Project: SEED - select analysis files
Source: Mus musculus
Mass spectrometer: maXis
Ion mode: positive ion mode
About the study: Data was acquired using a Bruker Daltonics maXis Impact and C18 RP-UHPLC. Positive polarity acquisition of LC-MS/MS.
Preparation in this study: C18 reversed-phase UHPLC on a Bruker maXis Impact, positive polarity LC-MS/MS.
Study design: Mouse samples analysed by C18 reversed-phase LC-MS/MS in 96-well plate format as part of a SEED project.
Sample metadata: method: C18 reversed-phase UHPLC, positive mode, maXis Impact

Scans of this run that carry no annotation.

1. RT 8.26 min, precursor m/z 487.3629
large:
487.361
small:
485.108	485.292	485.345

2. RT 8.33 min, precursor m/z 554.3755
large:
554.375
small:
175.132	523.267	551.265	551.639	552.267

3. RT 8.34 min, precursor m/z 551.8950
large:
117.091	523.271	549.259	549.381	550.392

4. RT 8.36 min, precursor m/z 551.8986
large:
300.884	355.072	524.282	548.368	549.248	549.381	550.383

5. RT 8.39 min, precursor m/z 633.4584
large:
633.458
small:
631.417

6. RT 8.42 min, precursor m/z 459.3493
large:
457.352
small:
149.099	162.025	165.091	177.092	205.124	459.356

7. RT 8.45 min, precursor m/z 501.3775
large:
499.342	501.377
small:
242.120	283.262	372.219

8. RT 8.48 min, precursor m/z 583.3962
large:
583.395
small:
117.091	133.078	177.111	313.202	371.234	558.018	580.353	580.854	581.359

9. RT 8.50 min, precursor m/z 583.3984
large:
583.396
small:
117.092	133.087	175.133	177.112	371.222	558.015	580.361	580.861	581.363

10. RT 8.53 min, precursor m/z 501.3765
large:
499.338	501.375

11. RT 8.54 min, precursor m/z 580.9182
large:
117.094	133.086	175.134	309.279	577.378	579.345	579.396

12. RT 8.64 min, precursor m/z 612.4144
large:
612.416
small:
117.092	389.254	539.238	609.379	610.263

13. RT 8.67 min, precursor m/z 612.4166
large:
612.419
small:
117.093	133.086	175.134	177.114	597.398	609.349	609.408	610.403

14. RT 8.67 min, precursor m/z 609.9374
large:
175.131	283.262	309.280	606.895	607.392

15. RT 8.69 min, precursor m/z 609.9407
large:
115.076	175.135	309.279	310.281	389.249	607.414

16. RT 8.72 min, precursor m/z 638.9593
large:
117.092	133.089	175.133	233.175	291.216	309.280	389.256	447.296	635.425
small:
637.397

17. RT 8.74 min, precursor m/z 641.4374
large:
641.437
small:
81.032	89.061	117.092	175.133	447.290	621.420	639.428	639.473

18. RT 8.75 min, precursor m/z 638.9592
large:
81.032	117.093	175.133	233.178	283.266	309.276	331.209	389.251	447.293	637.425

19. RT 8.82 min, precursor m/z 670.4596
large:
670.460
small:
81.032	117.091	175.135	255.154	291.218

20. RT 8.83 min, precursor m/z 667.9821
large:
115.076	117.092	175.133	186.121	233.176	664.415	665.438
small:
291.214	331.209	563.378

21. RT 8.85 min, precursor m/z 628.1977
large:
223.065	225.043	285.011	299.063	355.071	356.071	357.069	359.029	371.102
small:
281.051

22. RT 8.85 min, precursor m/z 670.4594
large:
670.459
small:
81.033	117.092	175.135	186.122	227.125	233.177	313.198	371.244	389.251

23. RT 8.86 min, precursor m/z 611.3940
large:
87.046	611.392
small:
223.065	285.010	355.067	356.072	359.031	371.105	588.393	609.377

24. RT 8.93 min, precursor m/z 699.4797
large:
699.481
small:
117.092	175.133	233.178	244.169	291.217	299.063	311.296	429.098

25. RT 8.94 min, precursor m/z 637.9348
large:
87.045	617.907	635.429
small:
200.124	341.202	359.207	617.415	618.424	635.154	636.158

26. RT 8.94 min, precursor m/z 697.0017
large:
117.091	175.133	233.176	331.201	447.295	693.460	695.484
small:
234.177	313.198	371.238

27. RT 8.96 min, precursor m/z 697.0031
large:
99.080	117.091	175.134	186.126	233.175	313.199	621.427
small:
115.074	331.224	679.458

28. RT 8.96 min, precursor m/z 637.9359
large:
87.045	283.263	457.275	635.435

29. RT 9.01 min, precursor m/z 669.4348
large:
87.046	669.431
small:
88.046	200.121	203.131	311.292	646.437	646.936	647.431	666.439

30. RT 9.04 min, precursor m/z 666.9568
large:
87.045	203.126	646.427
small:
117.093	200.124	311.296	646.944	663.450	664.451	665.452

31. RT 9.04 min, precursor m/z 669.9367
large:
87.045	669.935
small:
203.130	341.193	417.254	646.425	646.930

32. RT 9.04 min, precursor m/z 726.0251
large:
115.073	117.092	175.134	186.128	233.179

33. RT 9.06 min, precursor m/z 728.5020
large:
728.502
small:
99.081	117.092	175.133	176.137	186.125	313.202	389.251	563.384	724.818

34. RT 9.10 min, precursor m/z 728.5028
large:
728.504
small:
81.033	117.092	175.132	186.123	215.142	233.172	371.246	389.254	563.382

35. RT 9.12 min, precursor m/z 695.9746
large:
87.044	117.092	175.135	200.118	203.126	226.952	261.171	675.954

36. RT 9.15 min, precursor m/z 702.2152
large:
223.064	285.010	299.063	355.071	356.072	359.030	371.103	429.092	698.957	699.459

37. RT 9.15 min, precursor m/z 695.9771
large:
87.046	226.952
small:
203.129	591.380	675.946

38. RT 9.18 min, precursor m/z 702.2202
large:
223.064	285.010	299.062	355.072	356.072	359.030	371.101	698.958	699.460	699.967

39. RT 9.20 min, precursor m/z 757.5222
large:
757.523
small:
115.076	117.092	175.133	186.122	215.147	233.174	291.219	447.292	505.331

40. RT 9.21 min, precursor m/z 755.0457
large:
115.077	117.092	175.134	176.137	186.125	215.143	233.177	291.217	313.200	737.514

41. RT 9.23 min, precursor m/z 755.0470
large:
115.074	117.091	175.133	186.126	233.176
small:
118.095	291.213	313.200	447.291	603.405

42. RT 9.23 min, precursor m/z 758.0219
large:
756.515	758.026
small:
117.092	175.132	215.147	233.174	313.199	447.295	621.418	737.509

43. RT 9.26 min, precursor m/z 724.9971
large:
87.045	203.126
small:
117.093	175.135	200.123	261.174	319.217	649.420	704.474	723.474

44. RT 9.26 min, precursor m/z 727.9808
large:
87.046	727.977
small:
117.092	145.087	200.120	203.130	704.968	724.826	725.486	725.832

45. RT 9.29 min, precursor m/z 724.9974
large:
87.045	175.135
small:
117.090	186.125	203.128	319.216	341.191	704.473	704.975	707.456

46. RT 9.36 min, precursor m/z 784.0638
large:
117.092	157.122	175.133	186.120	233.174	291.220
small:
313.202	389.245	447.305	621.426

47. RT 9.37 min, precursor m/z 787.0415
large:
787.044
small:
99.083	117.092	175.135	215.148	233.176	291.216	313.196	389.248	785.536

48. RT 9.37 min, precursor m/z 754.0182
large:
87.045	117.091	175.132	200.121	203.130	229.143
small:
145.084	233.174	261.172	754.017

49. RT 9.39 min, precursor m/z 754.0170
large:
87.045	203.130
small:
115.074	145.084	175.133	261.174	291.219	417.251	733.998	754.026

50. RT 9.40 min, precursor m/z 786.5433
large:
786.544
small:
117.091	157.105	157.125	175.135	186.125	233.178	389.254	429.298	447.292

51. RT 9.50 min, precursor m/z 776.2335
large:
223.064	285.011	299.063	355.072	356.071	357.069	359.030	371.102	429.089
small:
281.051

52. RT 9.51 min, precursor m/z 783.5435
large:
87.045	117.092	203.127	223.063	225.065	233.174	357.071	358.066	359.067	781.189

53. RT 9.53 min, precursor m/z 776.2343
large:
223.065	299.063	355.070	356.071	357.070	359.030	371.101	429.092
small:
281.052	285.011

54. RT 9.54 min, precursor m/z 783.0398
large:
87.045	203.128	223.066	261.169	355.071	357.064	781.189
small:
145.086	233.176	356.076

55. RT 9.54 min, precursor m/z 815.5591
large:
815.564
small:
117.091	175.133	186.125	233.175	244.166	313.203	429.283	563.378	786.011

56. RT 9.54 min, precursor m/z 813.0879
large:
115.077	117.091	157.103	175.133	186.125	233.176	291.215	505.334	563.371
small:
447.300

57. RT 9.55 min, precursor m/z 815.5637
large:
815.563
small:
99.082	117.091	175.132	186.126	233.176	255.159	389.255	487.327	505.328

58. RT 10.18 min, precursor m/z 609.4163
large:
609.417
small:
447.295	505.336

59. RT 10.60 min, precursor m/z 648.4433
large:
648.447
small:
90.978	158.965	175.136	186.124	226.952	331.212	447.297	646.429	646.933

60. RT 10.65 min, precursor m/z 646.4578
large:
90.978	117.093	158.964	175.136	216.919	226.952	313.198	371.238	447.294	505.335

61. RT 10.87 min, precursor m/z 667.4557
large:
158.965	226.952	667.454
small:
87.043	90.978	117.092	135.003	200.124	447.283

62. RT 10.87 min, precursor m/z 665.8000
large:
158.964	226.953
small:
90.977	117.091	175.133	186.126	227.958	233.177	294.940	663.437

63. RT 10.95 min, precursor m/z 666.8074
large:
90.978	158.965	226.953
small:
87.047	117.091	380.247	389.252	447.289	552.337	663.431

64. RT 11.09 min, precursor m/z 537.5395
large:
282.281	299.307
small:
132.988	158.965	281.296	283.283	300.311	537.532
